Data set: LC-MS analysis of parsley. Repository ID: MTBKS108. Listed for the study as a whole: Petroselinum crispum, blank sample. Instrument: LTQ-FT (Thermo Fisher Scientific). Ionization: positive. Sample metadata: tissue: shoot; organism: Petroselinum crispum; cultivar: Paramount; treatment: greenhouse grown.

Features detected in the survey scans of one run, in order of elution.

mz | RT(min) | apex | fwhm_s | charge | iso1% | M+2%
595.1661 | 39.11 | 6.6e4 | 21 | 1 | 39 | -
284.1704 | 39.11 | 5.4e4 | 11 | - | - | -
389.2170 | 39.11 | 4.2e4 | 36 | - | - | -
354.1758 | 39.15 | 3.1e4 | 19 | - | - | -
542.2446 | 39.15 | 2.9e4 | 17 | - | - | -
538.2860 | 39.15 | 2.8e4 | 16 | 1 | 31 | -
388.2045 | 39.15 | 2.7e4 | 13 | - | - | -
581.5963 | 39.18 | 3.9e4 | 45 | - | - | -
450.1972 | 39.18 | 2.7e4 | 21 | - | - | -
501.1602 | 39.21 | 2.8e4 | 19 | 1 | 32 | -
522.2183 | 39.21 | 2.7e4 | 23 | - | - | -
372.2047 | 39.24 | 5.2e4 | 17 | 1 | 19 | -
365.1027 | 39.24 | 4.0e4 | 17 | - | - | -
526.2001 | 39.24 | 3.4e4 | 27 | - | - | -
650.0139 | 39.24 | 2.9e4 | 27 | - | - | -
566.2080 | 39.24 | 2.9e4 | 21 | 1 | 30 | -
638.3592 | 39.27 | 1.2e5 | 15 | 1 | 31 | 5
462.1427 | 39.27 | 1.0e5 | 13 | 1 | 19 | -
521.2593 | 39.27 | 4.8e4 | 13 | 1 | 24 | -
309.1363 | 39.27 | 3.8e4 | 17 | - | - | -
665.3744 | 39.30 | 5.6e4 | 10 | 1 | 34 | -
661.3065 | 39.30 | 5.4e4 | 13 | 1 | 32 | -
561.2178 | 39.30 | 3.8e4 | 15 | 1 | 22 | -
536.1972 | 39.30 | 3.2e4 | 19 | 1 | 25 | -
582.2755 | 39.30 | 3.0e4 | 17 | - | - | -
183.0859 | 39.30 | 2.7e4 | 32 | - | - | -
726.4114 | 39.33 | 8.6e4 | 13 | 1 | 28 | 6
453.2096 | 39.33 | 8.5e4 | 15 | 1 | 20 | 8
536.2731 | 39.33 | 4.9e4 | 15 | 1 | 23 | -
371.2275 | 39.37 | 6.7e4 | 14 | 1 | 22 | -
483.2799 | 39.37 | 5.7e4 | 14 | 1 | 17 | -
460.3115 | 39.37 | 4.9e4 | 15 | 1 | 19 | -
581.6154 | 39.37 | 3.1e4 | 12 | - | - | -
650.0363 | 39.37 | 2.8e4 | 6 | - | - | -
409.1834 | 39.40 | 3.5e4 | 16 | - | - | -
526.2494 | 39.43 | 1.2e5 | 36 | 1 | 24 | 5
622.2736 | 39.47 | 3.1e4 | 16 | 1 | 17 | -
535.1082 | 39.50 | 8.8e4 | 16 | 1 | 24 | -
422.2021 | 39.53 | 3.7e4 | 21 | 1 | 23 | -
714.1878 | 39.53 | 3.1e4 | 14 | 1 | 32 | -
556.2388 | 39.53 | 2.8e4 | 18 | 1 | 35 | -
581.6056 | 39.57 | 3.4e4 | 24 | - | - | -
521.2019 | 39.57 | 2.8e4 | 20 | 1 | 44 | -
859.2139 | 39.60 | 7.6e4 | 14 | 1 | 38 | -
425.1572 | 39.60 | 3.7e4 | 14 | - | - | -
562.2706 | 39.60 | 3.3e4 | 18 | - | - | -
526.2158 | 39.60 | 3.0e4 | 26 | - | - | -
650.0256 | 39.60 | 3.0e4 | 26 | - | - | -
790.4223 | 39.64 | 8.6e4 | 10 | 1 | 40 | -
404.2278 | 39.64 | 7.3e4 | 16 | 1 | 22 | -
813.2087 | 39.64 | 3.7e4 | 14 | 1 | 38 | -
604.3001 | 39.64 | 3.2e4 | 12 | - | - | -
432.2593 | 39.64 | 2.8e4 | 14 | 1 | 37 | -
773.3954 | 39.67 | 1.2e5 | 14 | 1 | 40 | -
786.4123 | 39.67 | 5.2e4 | 12 | 1 | 30 | -
613.2491 | 39.67 | 4.4e4 | 16 | 1 | 37 | -
435.1628 | 39.67 | 4.2e4 | 14 | - | - | -
387.1950 | 39.67 | 3.9e4 | 14 | 1 | 28 | -
650.0081 | 39.67 | 3.5e4 | 25 | - | - | -
442.2646 | 39.67 | 3.5e4 | 14 | - | - | -
369.1909 | 39.67 | 3.1e4 | 12 | - | - | -
681.1661 | 39.71 | 7.5e4 | 14 | 1 | 29 | -
866.4383 | 39.71 | 6.3e4 | 12 | 1 | 49 | -
631.2600 | 39.71 | 5.2e4 | 16 | 1 | 25 | -
648.2864 | 39.71 | 4.4e4 | 16 | 1 | 26 | -
606.3156 | 39.71 | 4.1e4 | 12 | 1 | 30 | -
519.2439 | 39.71 | 3.1e4 | 16 | 1 | 30 | -
509.2229 | 39.74 | 1.2e5 | 18 | 1 | 21 | -
445.2068 | 39.74 | 4.7e4 | 16 | 1 | 23 | -
550.1768 | 39.77 | 1.2e5 | 23 | - | - | -
625.1765 | 39.77 | 7.2e4 | 13 | 1 | 29 | -
501.1735 | 39.77 | 4.1e4 | 16 | - | - | -
689.2813 | 39.77 | 3.6e4 | 11 | - | - | -
465.2330 | 39.77 | 3.2e4 | 15 | - | - | -
339.0922 | 39.77 | 3.0e4 | 23 | - | - | -
479.2124 | 39.80 | 5.2e4 | 27 | 1 | 27 | -
615.3041 | 39.80 | 3.9e4 | 13 | - | - | -
549.1238 | 39.80 | 2.9e4 | 19 | 1 | 35 | -
389.2169 | 39.80 | 2.8e4 | 13 | 1 | 22 | -
425.0925 | 39.83 | 3.5e4 | 27 | 1 | 20 | -
379.1758 | 39.86 | 5.8e4 | 13 | - | - | -
667.1506 | 39.86 | 4.0e4 | 17 | 1 | 37 | -
499.2386 | 39.86 | 3.8e4 | 19 | 1 | 28 | -
565.1190 | 39.86 | 3.6e4 | 13 | 1 | 26 | -
395.1497 | 39.89 | 1.1e5 | 15 | 1 | 15 | 8
581.5810 | 39.89 | 4.4e4 | 35 | - | - | -
478.2283 | 39.89 | 3.8e4 | 27 | - | - | -
551.1801 | 39.89 | 3.0e4 | 27 | - | - | -
650.0345 | 39.92 | 3.0e4 | 6 | - | - | -
496.2390 | 39.96 | 3.6e4 | 35 | 1 | 26 | -
736.6656 | 39.96 | 3.0e4 | 19 | - | - | -
500.1760 | 39.99 | 4.9e4 | 11 | - | - | -
451.2149 | 39.99 | 4.4e4 | 17 | 1 | 37 | -
714.2604 | 40.02 | 4.8e4 | 14 | 1 | 33 | -
581.5634 | 40.02 | 4.2e4 | 10 | - | - | -
526.1773 | 40.02 | 3.7e4 | 8 | - | - | -
649.9799 | 40.02 | 3.6e4 | 10 | - | - | -
501.1426 | 40.02 | 2.8e4 | 18 | - | - | -
613.8713 | 40.02 | 2.8e4 | 10 | - | - | -
474.2908 | 40.05 | 9.6e4 | 17 | 1 | 24 | -
314.2173 | 40.08 | 1.3e5 | 14 | 1 | 12 | -
679.2233 | 40.08 | 1.1e5 | 19 | 1 | 41 | -
629.2783 | 40.08 | 7.0e4 | 14 | 1 | 27 | 7
429.2694 | 40.08 | 5.7e4 | 14 | 1 | 25 | -
591.3225 | 40.08 | 5.3e4 | 14 | 1 | 27 | -
636.3804 | 40.08 | 5.3e4 | 12 | 1 | 29 | -
536.1796 | 40.08 | 4.8e4 | 20 | 1 | 24 | -
352.1602 | 40.12 | 6.1e4 | 18 | - | - | -
297.1908 | 40.12 | 3.7e4 | 18 | 1 | 18 | -
581.5884 | 40.12 | 2.9e4 | 18 | - | - | -
650.0080 | 40.18 | 2.7e4 | 14 | - | - | -
406.2435 | 40.22 | 9.8e4 | 14 | 1 | 21 | -
522.2182 | 40.22 | 9.7e4 | 16 | 1 | 21 | -
441.2329 | 40.22 | 4.6e4 | 14 | 1 | 17 | -
459.6976 | 40.22 | 4.0e4 | 10 | 2 | 53 | -
565.1185 | 40.22 | 3.6e4 | 14 | 1 | 29 | -
340.1027 | 40.22 | 2.7e4 | 16 | - | - | -
682.3856 | 40.25 | 6.4e4 | 14 | 1 | 36 | -
443.2976 | 40.25 | 3.4e4 | 12 | - | - | -
528.2646 | 40.25 | 2.8e4 | 10 | - | - | -
517.2280 | 40.29 | 2.9e4 | 14 | 1 | 30 | -
465.2330 | 40.32 | 1.2e5 | 14 | 1 | 21 | -
491.1910 | 40.32 | 1.2e5 | 16 | 1 | 29 | -
526.2284 | 40.32 | 5.6e4 | 16 | 1 | 25 | -
631.2598 | 40.32 | 5.0e4 | 18 | 1 | 29 | -
447.2224 | 40.32 | 4.9e4 | 12 | 1 | 17 | -
500.1699 | 40.35 | 9.2e4 | 30 | 1 | 32 | -
526.1929 | 40.35 | 4.6e4 | 35 | - | - | -
649.9989 | 40.35 | 4.0e4 | 30 | - | - | -
613.8889 | 40.35 | 3.0e4 | 47 | - | - | -
580.2998 | 40.35 | 2.7e4 | 14 | - | - | -
416.2490 | 40.38 | 5.6e4 | 18 | 1 | 15 | -
581.5605 | 40.41 | 3.2e4 | 18 | - | - | -
526.1739 | 40.41 | 3.2e4 | 20 | - | - | -
183.0863 | 40.41 | 3.1e4 | 47 | - | - | -
649.9755 | 40.41 | 3.0e4 | 20 | - | - | -
497.2358 | 40.45 | 1.2e5 | 14 | 1 | 19 | -
400.2176 | 40.45 | 9.3e4 | 14 | 1 | 20 | -
649.9865 | 40.45 | 3.1e4 | 18 | - | - | -
504.3380 | 40.48 | 8.1e4 | 12 | 1 | 20 | -
522.1819 | 40.48 | 3.2e4 | 24 | - | - | -
813.2084 | 40.48 | 3.0e4 | 16 | 1 | 37 | -
398.2020 | 40.52 | 4.7e4 | 16 | 1 | 15 | -
581.5689 | 40.52 | 3.3e4 | 18 | - | - | -
526.1814 | 40.52 | 2.9e4 | 16 | - | - | -
571.2234 | 40.58 | 8.5e4 | 20 | - | - | -
499.2385 | 40.58 | 8.3e4 | 16 | 1 | 21 | -
416.2310 | 40.58 | 8.3e4 | 14 | 1 | 13 | -
627.1558 | 40.58 | 5.6e4 | 14 | 1 | 31 | -
621.1814 | 40.58 | 4.9e4 | 16 | 1 | 33 | -
353.1624 | 40.58 | 4.2e4 | 16 | 1 | 15 | -
650.3415 | 40.58 | 3.9e4 | 12 | 1 | 23 | -
409.1290 | 40.62 | 5.0e4 | 16 | 1 | 18 | -
341.1382 | 40.62 | 4.6e4 | 10 | - | - | -
384.2228 | 40.62 | 4.6e4 | 16 | 1 | 20 | -
588.2497 | 40.62 | 3.3e4 | 18 | 1 | 30 | -
526.2046 | 40.62 | 2.9e4 | 22 | - | - | -
733.3075 | 40.62 | 2.7e4 | 14 | - | - | -
404.1187 | 40.65 | 3.5e4 | 26 | 1 | 20 | -
562.1766 | 40.65 | 3.3e4 | 20 | 1 | 30 | -
415.2536 | 40.68 | 6.3e4 | 14 | 1 | 18 | -
521.1865 | 40.68 | 3.5e4 | 24 | - | - | -
491.2122 | 40.68 | 2.8e4 | 16 | - | - | -
433.1703 | 40.68 | 2.7e4 | 18 | - | - | -
594.3695 | 40.72 | 8.8e4 | 12 | 1 | 30 | -
453.2096 | 40.72 | 4.0e4 | 14 | 1 | 22 | -
468.2074 | 40.72 | 2.9e4 | 16 | - | - | -
538.2129 | 40.72 | 2.9e4 | 28 | - | - | -
341.1383 | 40.75 | 5.8e4 | 10 | 1 | 32 | -
757.2186 | 40.78 | 6.1e4 | 14 | 1 | 33 | 11
480.4399 | 40.81 | 3.1e4 | 39 | - | - | -
447.2224 | 40.85 | 3.4e4 | 14 | 1 | 27 | -
870.4694 | 40.85 | 2.8e4 | 10 | 1 | 41 | -
349.1260 | 40.88 | 3.4e4 | 13 | - | - | -
356.2278 | 40.88 | 3.2e4 | 17 | - | - | -
434.2021 | 40.88 | 2.8e4 | 16 | - | - | -
374.2204 | 40.91 | 2.7e4 | 14 | - | - | -
311.1700 | 40.95 | 5.5e4 | 19 | 1 | 15 | -
526.1962 | 40.95 | 3.5e4 | 47 | - | - | -
463.2173 | 40.95 | 2.8e4 | 23 | - | - | -
635.3486 | 41.01 | 3.6e4 | 13 | 1 | 32 | -
473.2957 | 41.03 | 5.0e4 | 13 | 1 | 26 | -
581.5821 | 41.03 | 4.3e4 | 39 | - | - | -
673.3045 | 41.03 | 3.8e4 | 15 | 1 | 36 | -
650.0013 | 41.03 | 3.8e4 | 33 | - | - | -
736.6615 | 41.03 | 3.3e4 | 9 | - | - | -
348.2017 | 41.03 | 3.2e4 | 21 | - | - | -
480.4312 | 41.03 | 2.7e4 | 13 | - | - | -
1381.2061 | 41.03 | 2.6e4 | 56 | - | - | -
383.2096 | 41.07 | 1.3e5 | 15 | 1 | 17 | -
423.2021 | 41.07 | 7.3e4 | 15 | 1 | 25 | -
526.1893 | 41.07 | 4.2e4 | 11 | - | - | -
652.3566 | 41.07 | 3.7e4 | 15 | - | - | -
569.2805 | 41.07 | 3.0e4 | 17 | - | - | -
613.8843 | 41.07 | 3.0e4 | 11 | - | - | -
581.5887 | 41.13 | 3.9e4 | 30 | - | - | -
736.6747 | 41.13 | 2.7e4 | 29 | - | - | -
511.2152 | 41.16 | 1.1e5 | 15 | 1 | 29 | -
518.3173 | 41.16 | 4.1e4 | 15 | 1 | 28 | -
650.0082 | 41.16 | 3.8e4 | 19 | - | - | -
490.2762 | 41.16 | 3.3e4 | 17 | 1 | 19 | -
367.1960 | 41.16 | 2.8e4 | 10 | - | - | -
613.8924 | 41.16 | 2.7e4 | 39 | - | - | -
631.2599 | 41.19 | 6.2e4 | 14 | 1 | 39 | -
183.0864 | 41.19 | 3.0e4 | 28 | - | - | -
465.2330 | 41.22 | 1.1e5 | 14 | 1 | 22 | -
528.2650 | 41.22 | 4.6e4 | 16 | 1 | 32 | -
511.2385 | 41.22 | 4.6e4 | 17 | 1 | 32 | -
815.2021 | 41.22 | 4.0e4 | 12 | 1 | 38 | -
483.2630 | 41.22 | 3.3e4 | 16 | 1 | 15 | -
443.1482 | 41.26 | 3.1e4 | 17 | 1 | 18 | -
479.1889 | 41.29 | 5.9e4 | 12 | 1 | 19 | -
486.2910 | 41.32 | 3.1e4 | 12 | - | - | -
756.4044 | 41.36 | 1.2e5 | 11 | 1 | 37 | -
551.2123 | 41.36 | 3.3e4 | 13 | 1 | 35 | -
389.2169 | 41.39 | 6.7e4 | 19 | 1 | 21 | -
340.1602 | 41.39 | 2.7e4 | 17 | - | - | -
521.2594 | 41.42 | 3.4e4 | 25 | 1 | 24 | -
566.2807 | 41.45 | 3.8e4 | 15 | 1 | 31 | -
548.3642 | 41.45 | 3.7e4 | 11 | 1 | 32 | -
581.5911 | 41.45 | 3.6e4 | 13 | - | - | -
607.2021 | 41.45 | 3.4e4 | 21 | - | - | -
480.4473 | 41.45 | 2.7e4 | 46 | - | - | -
541.2622 | 41.48 | 7.6e4 | 13 | 1 | 20 | -
342.2202 | 41.48 | 3.1e4 | 9 | 1 | 20 | -
843.2194 | 41.51 | 7.9e4 | 13 | 1 | 38 | 8
783.1614 | 41.51 | 5.5e4 | 15 | 1 | 33 | -
616.2599 | 41.51 | 4.2e4 | 19 | 1 | 34 | -
395.0974 | 41.51 | 2.7e4 | 8 | - | - | -
340.1027 | 41.54 | 9.4e4 | 25 | 1 | 12 | -
846.3033 | 41.54 | 3.8e4 | 12 | 1 | 31 | -
638.3960 | 41.54 | 3.7e4 | 13 | 1 | 38 | -
506.1870 | 41.54 | 2.9e4 | 17 | - | - | -
436.2177 | 41.58 | 7.3e4 | 21 | 1 | 20 | -
386.2747 | 41.58 | 7.0e4 | 17 | 1 | 22 | -
460.2753 | 41.58 | 4.8e4 | 17 | 1 | 23 | -
450.1970 | 41.58 | 3.7e4 | 23 | 1 | 25 | -
379.1728 | 41.61 | 1.1e5 | 15 | 1 | 16 | -
608.2187 | 41.61 | 4.3e4 | 21 | 1 | 34 | -
581.5635 | 41.61 | 3.6e4 | 14 | - | - | -
526.1775 | 41.61 | 3.2e4 | 14 | - | - | -
896.4121 | 41.64 | 2.9e4 | 14 | 1 | 47 | -
625.1763 | 41.64 | 2.9e4 | 14 | - | - | -
845.2505 | 41.64 | 2.7e4 | 12 | 1 | 37 | -
465.2331 | 41.67 | 1.2e5 | 16 | 1 | 19 | -
295.1020 | 41.67 | 3.5e4 | 10 | - | - | -
344.1339 | 41.67 | 3.2e4 | 21 | - | - | -
477.1869 | 41.67 | 2.6e4 | 12 | - | - | -
385.1857 | 41.70 | 6.8e4 | 17 | 1 | 22 | -
437.1813 | 41.70 | 4.3e4 | 16 | - | - | -
416.2490 | 41.70 | 3.9e4 | 16 | 1 | 22 | -
650.0129 | 41.70 | 3.2e4 | 37 | - | - | -
379.1783 | 41.70 | 3.0e4 | 16 | - | - | -
453.1553 | 41.74 | 1.3e5 | 16 | 1 | 17 | 9
460.2572 | 41.74 | 1.1e5 | 16 | 1 | 17 | -
397.1888 | 41.74 | 9.3e4 | 16 | 1 | 19 | -
942.4552 | 41.74 | 4.3e4 | 12 | 1 | 43 | 24
581.5894 | 41.74 | 3.5e4 | 27 | - | - | -
495.1498 | 41.77 | 6.9e4 | 18 | 1 | 24 | -
530.1868 | 41.77 | 6.5e4 | 18 | 1 | 31 | -
295.1023 | 41.77 | 5.3e4 | 10 | - | - | -
326.1808 | 41.77 | 3.3e4 | 16 | - | - | -
501.1733 | 41.77 | 3.1e4 | 14 | - | - | -
339.0922 | 41.80 | 4.0e4 | 16 | 1 | 12 | -
634.2926 | 41.80 | 2.8e4 | 16 | - | - | -
458.2231 | 41.83 | 1.3e5 | 16 | 1 | 21 | -
459.2799 | 41.83 | 7.2e4 | 14 | 1 | 23 | -
497.2358 | 41.83 | 3.4e4 | 16 | 1 | 22 | -
425.1442 | 41.83 | 3.2e4 | 18 | - | - | -
465.1392 | 41.87 | 3.9e4 | 16 | 1 | 21 | -
717.3301 | 41.87 | 3.5e4 | 10 | - | - | -
492.2835 | 41.87 | 3.2e4 | 16 | 1 | 22 | -
498.2546 | 41.87 | 3.1e4 | 19 | 1 | 18 | -
339.1074 | 41.90 | 6.2e4 | 23 | 1 | 18 | -
350.2173 | 41.90 | 5.7e4 | 12 | 1 | 16 | -
552.2286 | 41.90 | 4.4e4 | 14 | 1 | 21 | -
517.3220 | 41.90 | 2.7e4 | 12 | - | - | -
542.2597 | 41.93 | 8.7e4 | 15 | 1 | 28 | -
363.1801 | 41.93 | 5.4e4 | 15 | - | - | -
547.2388 | 41.93 | 3.1e4 | 16 | - | - | -
347.1701 | 41.97 | 5.0e4 | 15 | 1 | 22 | -
647.2184 | 41.97 | 3.8e4 | 19 | 1 | 36 | -
484.2754 | 42.00 | 6.0e4 | 15 | 1 | 21 | -
800.4312 | 42.00 | 4.1e4 | 11 | 1 | 42 | -
693.3331 | 42.00 | 3.8e4 | 13 | 1 | 45 | -
538.2860 | 42.00 | 3.5e4 | 21 | 1 | 31 | -
390.1395 | 42.03 | 8.7e4 | 19 | 1 | 19 | -
412.2177 | 42.03 | 7.6e4 | 13 | 1 | 18 | -
418.2467 | 42.03 | 3.7e4 | 15 | - | - | -
581.5621 | 42.03 | 3.4e4 | 9 | - | - | -
526.1766 | 42.03 | 3.2e4 | 7 | - | - | -
373.1129 | 42.06 | 1.3e5 | 19 | 1 | 16 | -
581.5511 | 42.06 | 2.8e4 | 9 | - | - | -
649.9704 | 42.06 | 2.6e4 | 7 | - | - | -
464.2128 | 42.09 | 5.7e4 | 15 | 1 | 26 | -
463.2686 | 42.09 | 5.0e4 | 11 | - | - | -
581.5716 | 42.09 | 4.1e4 | 25 | - | - | -
432.1501 | 42.09 | 3.1e4 | 19 | - | - | -
548.1436 | 42.12 | 1.0e5 | 13 | 1 | 23 | -
427.2358 | 42.12 | 6.7e4 | 15 | 1 | 14 | -
463.2175 | 42.12 | 6.4e4 | 13 | 1 | 23 | 23
387.2013 | 42.12 | 5.9e4 | 21 | 1 | 20 | -
467.2283 | 42.12 | 5.0e4 | 15 | 1 | 24 | -
787.2662 | 42.12 | 3.8e4 | 17 | 1 | 42 | -
517.2856 | 42.15 | 6.4e4 | 17 | 1 | 27 | -
555.2415 | 42.15 | 5.7e4 | 15 | - | - | -
509.1766 | 42.15 | 4.3e4 | 15 | 1 | 29 | -
690.6212 | 42.15 | 2.8e4 | 34 | - | - | -
736.6613 | 42.15 | 2.7e4 | 40 | - | - | -
536.1973 | 42.18 | 1.1e5 | 36 | - | - | -
372.2217 | 42.18 | 4.0e4 | 7 | - | - | -
581.5967 | 42.18 | 3.3e4 | 7 | - | - | -
347.1337 | 42.21 | 3.6e4 | 21 | - | - | -
465.2330 | 42.25 | 8.9e4 | 15 | 1 | 17 | -
447.2225 | 42.25 | 5.2e4 | 15 | 1 | 25 | -
612.2498 | 42.25 | 3.2e4 | 19 | 1 | 30 | -
541.3217 | 42.28 | 2.6e4 | 11 | 1 | 22 | -
585.2882 | 42.31 | 5.2e4 | 12 | 1 | 28 | -
509.2229 | 42.31 | 2.9e4 | 12 | - | - | -
350.2173 | 42.34 | 8.8e4 | 13 | 1 | 16 | -
547.3326 | 42.34 | 8.1e4 | 13 | 1 | 24 | -
547.2388 | 42.34 | 5.1e4 | 17 | 1 | 24 | -
581.5822 | 42.34 | 4.2e4 | 12 | - | - | -
650.0013 | 42.34 | 3.9e4 | 27 | - | - | -
613.8934 | 42.34 | 2.7e4 | 25 | - | - | -
512.2337 | 42.37 | 5.6e4 | 14 | 1 | 21 | -
442.1707 | 42.37 | 4.6e4 | 12 | 1 | 17 | -
480.4361 | 42.37 | 2.9e4 | 27 | - | - | -
542.2446 | 42.41 | 8.0e4 | 14 | 1 | 23 | -
393.1521 | 42.44 | 1.0e5 | 19 | 1 | 13 | 9
363.1648 | 42.44 | 4.7e4 | 14 | 1 | 15 | -
352.1602 | 42.44 | 4.4e4 | 21 | - | - | -
526.1851 | 42.44 | 4.0e4 | 12 | - | - | -
480.4306 | 42.44 | 2.9e4 | 12 | - | - | -
461.2018 | 42.44 | 2.7e4 | 16 | - | - | -
281.1383 | 42.47 | 6.7e4 | 14 | - | - | -
455.2487 | 42.47 | 4.0e4 | 14 | - | - | -
472.2754 | 42.47 | 3.8e4 | 12 | - | - | -
526.1655 | 42.47 | 3.4e4 | 8 | - | - | -
400.2540 | 42.51 | 5.8e4 | 18 | 1 | 25 | -
399.1649 | 42.51 | 3.0e4 | 49 | - | - | -
942.3237 | 42.51 | 2.9e4 | 12 | - | - | -
804.3280 | 42.51 | 2.7e4 | 12 | - | - | -
765.2238 | 42.54 | 5.8e4 | 17 | 1 | 29 | -
389.2170 | 42.54 | 4.4e4 | 17 | 1 | 28 | -
539.3427 | 42.54 | 3.6e4 | 23 | - | - | -
183.0864 | 42.54 | 3.5e4 | 93 | - | - | -
667.1511 | 42.54 | 2.7e4 | 23 | 1 | 46 | -
762.3182 | 42.57 | 1.3e5 | 17 | 1 | 31 | 10
519.1863 | 42.57 | 4.3e4 | 15 | 1 | 31 | -
504.3016 | 42.57 | 3.4e4 | 11 | - | - | -
745.2917 | 42.57 | 3.1e4 | 17 | 1 | 51 | -
581.2442 | 42.57 | 3.0e4 | 15 | 1 | 29 | -
401.1806 | 42.60 | 1.2e5 | 17 | 1 | 23 | -
616.2601 | 42.60 | 6.7e4 | 19 | 1 | 20 | -
365.0632 | 42.60 | 6.2e4 | 26 | 1 | 15 | -
429.1392 | 42.60 | 4.2e4 | 13 | 1 | 18 | -
419.1913 | 42.60 | 3.9e4 | 15 | - | - | -
383.1701 | 42.60 | 3.6e4 | 13 | - | - | -
538.2859 | 42.60 | 2.9e4 | 13 | - | - | -
1381.1965 | 42.60 | 2.8e4 | 11 | - | - | -
526.1996 | 42.60 | 2.7e4 | 20 | - | - | -
327.1074 | 42.63 | 8.7e4 | 22 | 1 | 14 | -
653.2079 | 42.63 | 7.6e4 | 18 | 1 | 25 | -
643.3172 | 42.63 | 3.8e4 | 32 | 1 | 30 | -
411.1133 | 42.63 | 3.1e4 | 17 | - | - | -
489.1603 | 42.63 | 2.8e4 | 18 | - | - | -
581.5905 | 42.66 | 4.5e4 | 17 | - | - | -
650.0120 | 42.66 | 4.4e4 | 14 | - | - | -
526.2053 | 42.66 | 4.2e4 | 11 | - | - | -
506.1869 | 42.66 | 4.0e4 | 13 | 1 | 25 | -
613.9038 | 42.66 | 3.1e4 | 20 | - | - | -
736.6798 | 42.66 | 3.1e4 | 14 | - | - | -
325.1130 | 42.66 | 2.6e4 | 13 | - | - | -
504.2838 | 42.69 | 1.3e5 | 14 | 1 | 19 | -
670.2172 | 42.69 | 9.9e4 | 12 | 1 | 40 | -
843.2192 | 42.69 | 7.2e4 | 12 | 1 | 35 | -
445.1342 | 42.69 | 6.6e4 | 20 | - | - | -
526.1896 | 42.69 | 4.2e4 | 19 | - | - | -
497.1817 | 42.72 | 1.3e5 | 14 | 1 | 18 | 9
423.2046 | 42.72 | 6.7e4 | 9 | - | - | -
481.2077 | 42.72 | 3.9e4 | 14 | - | - | -
535.2751 | 42.72 | 3.6e4 | 13 | - | - | -
438.2388 | 42.72 | 3.0e4 | 14 | - | - | -
534.1820 | 42.72 | 2.7e4 | 14 | - | - | -
456.1865 | 42.75 | 1.2e5 | 14 | 1 | 25 | -
641.1716 | 42.75 | 8.1e4 | 11 | 1 | 29 | -
473.2130 | 42.75 | 5.4e4 | 15 | 1 | 26 | -
550.2134 | 42.75 | 4.4e4 | 13 | - | - | -
526.1695 | 42.75 | 3.6e4 | 16 | - | - | -
492.2441 | 42.75 | 3.5e4 | 16 | - | - | -
581.5566 | 42.75 | 3.5e4 | 14 | - | - | -
649.9733 | 42.75 | 2.9e4 | 15 | - | - | -
736.6343 | 42.75 | 2.9e4 | 15 | - | - | -
526.1832 | 42.78 | 4.4e4 | 24 | - | - | -
736.6471 | 42.78 | 3.2e4 | 24 | - | - | -
690.6112 | 42.78 | 3.0e4 | 38 | - | - | -
480.4284 | 42.78 | 3.0e4 | 26 | - | - | -
503.3062 | 42.81 | 6.5e4 | 13 | 1 | 31 | -
649.9893 | 42.81 | 4.4e4 | 33 | - | - | -
